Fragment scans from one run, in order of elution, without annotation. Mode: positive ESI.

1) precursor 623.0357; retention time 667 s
[
peak 623.0300 I=100
peak 540.0043 I=71
peak 558.0187 I=28
peak 477.9933 I=27
peak 393.9697 I=20
peak 415.9727 I=12
peak 540.9996 I=11
peak 413.9802 I=9
peak 621.3655 I=7
peak 216.9164 I=7
peak 249.0501 I=7
peak 353.9559 I=7
peak 557.2597 I=6
peak 457.9846 I=6
peak 319.1389 I=6
peak 238.1156 I=6
peak 331.9552 I=5
peak 414.9737 I=5
peak 475.9919 I=5
peak 395.9682 I=5
peak 455.9837 I=5
peak 307.9447 I=5
]

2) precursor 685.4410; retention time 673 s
[
peak 685.4365 I=100
]

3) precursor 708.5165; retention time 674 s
[
peak 607.3909 I=100
peak 551.3246 I=70
peak 663.4596 I=56
peak 608.3945 I=47
peak 664.4525 I=41
peak 495.2650 I=33
peak 552.3375 I=32
peak 496.2719 I=21
peak 553.3314 I=12
peak 609.4023 I=10
peak 216.9224 I=9
peak 158.9612 I=9
peak 439.2008 I=6
peak 221.1207 I=5
peak 226.9510 I=5
peak 134.9992 I=5
peak 665.4605 I=5
peak 666.4604 I=5
peak 554.3406 I=5
peak 494.3555 I=5
peak 416.1389 I=4
peak 201.0156 I=4
]

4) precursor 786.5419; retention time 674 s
[
peak 124.0854 I=100
peak 122.0967 I=45
peak 663.4520 I=38
peak 607.3913 I=33
peak 664.4581 I=28
peak 551.3333 I=26
peak 495.2721 I=16
peak 608.3941 I=12
peak 552.3337 I=10
peak 665.4610 I=7
peak 125.0933 I=6
peak 496.2551 I=6
peak 501.3597 I=6
peak 126.0969 I=6
]

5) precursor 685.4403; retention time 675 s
[
peak 685.4361 I=100
]

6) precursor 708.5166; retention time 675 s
[
peak 607.3902 I=100
peak 663.4540 I=92
peak 551.3301 I=86
peak 495.2658 I=61
peak 608.3943 I=49
peak 664.4559 I=46
peak 552.3331 I=36
peak 496.2686 I=18
peak 665.4567 I=11
peak 609.3990 I=7
peak 439.2131 I=6
peak 553.3287 I=5
peak 497.2676 I=5
peak 158.9639 I=5
peak 181.0836 I=5
peak 216.9230 I=4
peak 708.5183 I=4
peak 705.4815 I=3
]

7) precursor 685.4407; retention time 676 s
[
peak 685.4357 I=100
]

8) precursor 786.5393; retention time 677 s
[
peak 124.0858 I=100
peak 607.3931 I=39
peak 122.0964 I=30
peak 664.4553 I=28
peak 663.4509 I=27
peak 551.3292 I=19
peak 226.9507 I=10
peak 125.0872 I=10
peak 552.3312 I=8
peak 495.2612 I=7
peak 123.0961 I=7
peak 608.4084 I=7
peak 665.4574 I=7
peak 783.3615 I=6
peak 158.9634 I=5
peak 277.1778 I=4
peak 496.2736 I=4
]

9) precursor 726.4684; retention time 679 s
[
peak 685.4363 I=100
peak 686.4404 I=49
peak 687.4426 I=11
]

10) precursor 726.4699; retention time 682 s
[
peak 685.4352 I=100
peak 686.4396 I=46
peak 687.4385 I=13
]

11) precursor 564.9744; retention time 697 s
[
peak 226.9511 I=100
peak 158.9643 I=24
peak 362.9323 I=13
peak 330.8394 I=12
peak 563.2830 I=12
peak 191.0236 I=7
peak 335.2151 I=7
peak 237.1071 I=7
peak 497.0155 I=6
peak 562.3172 I=6
peak 294.9344 I=6
peak 562.1238 I=6
peak 90.9759 I=6
peak 123.0379 I=6
peak 399.0046 I=6
peak 495.0008 I=6
peak 295.1468 I=6
peak 563.3531 I=6
peak 195.0646 I=5
peak 325.1930 I=5
peak 497.2307 I=5
peak 493.2506 I=5
]

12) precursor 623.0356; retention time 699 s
[
peak 623.0295 I=100
peak 540.0118 I=82
peak 558.0140 I=30
peak 477.9922 I=29
peak 226.9531 I=23
peak 393.9674 I=21
peak 158.9624 I=18
peak 216.9238 I=17
peak 413.9729 I=14
peak 125.9924 I=11
peak 181.0821 I=11
peak 541.0120 I=11
peak 90.9750 I=11
peak 475.9946 I=9
peak 349.9670 I=9
peak 415.9683 I=9
peak 331.9550 I=9
peak 290.9365 I=9
peak 478.9924 I=8
peak 336.9440 I=8
peak 148.9820 I=8
peak 317.1258 I=8
]

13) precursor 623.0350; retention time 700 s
[
peak 540.0081 I=100
peak 623.0322 I=74
peak 475.9921 I=30
peak 477.9915 I=29
peak 558.0222 I=21
peak 393.9707 I=19
peak 331.9496 I=14
peak 158.9651 I=14
peak 455.9850 I=13
peak 216.9209 I=13
peak 156.9862 I=10
peak 148.9822 I=10
peak 226.9481 I=9
peak 540.9974 I=8
peak 219.0943 I=8
peak 191.0332 I=7
peak 237.1041 I=7
peak 478.0634 I=7
]

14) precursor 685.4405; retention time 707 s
[
peak 685.4359 I=100
peak 90.9770 I=5
peak 267.1188 I=4
peak 393.2151 I=3
peak 421.1468 I=3
peak 682.4368 I=3
peak 175.0336 I=3
peak 330.1684 I=3
peak 158.9623 I=3
peak 218.9145 I=3
peak 683.6261 I=3
]

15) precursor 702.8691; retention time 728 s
[
peak 226.9498 I=100
peak 362.9256 I=29
peak 158.9615 I=12
peak 430.9147 I=12
peak 227.9523 I=7
peak 294.9355 I=7
peak 90.9758 I=6
peak 200.9508 I=3
]

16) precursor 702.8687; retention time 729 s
[
peak 226.9503 I=100
peak 362.9261 I=17
peak 158.9630 I=13
peak 430.9115 I=9
peak 90.9759 I=7
peak 294.9381 I=6
peak 227.9534 I=4
]

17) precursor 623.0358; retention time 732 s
[
peak 623.0317 I=100
peak 540.0041 I=77
peak 558.0162 I=34
peak 477.9904 I=29
peak 393.9679 I=14
peak 455.9807 I=11
peak 475.9927 I=10
peak 413.9777 I=10
peak 415.9718 I=10
peak 541.0058 I=8
peak 289.9465 I=8
peak 331.9547 I=6
peak 333.9482 I=5
peak 125.9897 I=5
peak 457.9851 I=4
peak 478.9952 I=4
peak 559.0230 I=4
]

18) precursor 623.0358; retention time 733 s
[
peak 623.0308 I=100
peak 540.0062 I=76
peak 477.9892 I=25
peak 558.0173 I=24
peak 393.9698 I=15
peak 475.9926 I=15
peak 455.9850 I=10
peak 415.9696 I=8
peak 541.0049 I=8
peak 413.9779 I=5
peak 349.9615 I=5
peak 353.9522 I=4
peak 269.9385 I=4
]

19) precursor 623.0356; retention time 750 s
[
peak 623.0322 I=100
peak 540.0065 I=82
peak 477.9897 I=27
peak 558.0160 I=27
peak 475.9946 I=15
peak 455.9875 I=14
peak 393.9698 I=14
peak 415.9736 I=9
peak 541.0044 I=8
peak 331.9535 I=8
peak 413.9751 I=7
peak 351.9616 I=6
peak 457.9832 I=5
peak 289.9438 I=4
peak 559.0214 I=4
]

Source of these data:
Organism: Homo sapiens
Mass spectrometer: maXis
Preparation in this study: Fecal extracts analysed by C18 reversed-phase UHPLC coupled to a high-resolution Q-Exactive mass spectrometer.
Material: feces
Clinical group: ulcerative colitis
Dataset: IBD Severity Part 2 Human Samples
Tags: Human, IBD, Fecal, Serum
Repository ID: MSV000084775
